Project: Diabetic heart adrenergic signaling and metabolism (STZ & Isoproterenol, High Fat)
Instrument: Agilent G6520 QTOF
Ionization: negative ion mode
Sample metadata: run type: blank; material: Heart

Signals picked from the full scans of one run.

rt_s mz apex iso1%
1091 232.036 1.8e3 -
1092 254.996 2.0e3 -
1093 268.998 2.5e3 -
1093 294.080 1.8e3 -
1094 227.976 2.1e3 -
1094 212.012 1.9e3 -
1095 269.043 2.3e3 -
1096 710.988 1.7e3 -
1097 201.080 1.5e3 -
1098 187.075 4.4e3 -
1098 247.028 2.6e3 -
1100 223.042 2.2e3 -
1101 168.964 1.9e3 -
1104 210.993 2.4e3 -
1104 370.980 1.6e3 -
1106 225.012 1.5e3 -
1107 237.008 1.6e3 -
1108 271.013 1.8e3 -
1108 257.162 1.5e3 -
1109 368.981 5.9e3 -
1109 432.996 2.2e3 -
1109 227.973 2.0e3 -
1111 241.131 1.4e3 -
1112 381.059 2.2e3 32
1112 135.022 2.1e3 -
1113 175.027 4.2e3 -
1113 113.018 2.5e3 -
1114 391.991 1.7e3 -
1115 468.962 2.9e3 -
1115 807.962 1.9e3 -
1115 520.033 1.5e3 -
1115 356.963 1.5e3 -
1116 325.081 2.1e3 -
1117 68.045 2.3e3 -
1118 456.957 2.0e3 -
1118 68.046 1.6e3 -
1120 408.962 3.1e3 -
1121 472.934 2.1e3 23
1122 424.938 1.7e3 22
1128 175.032 4.3e3 15
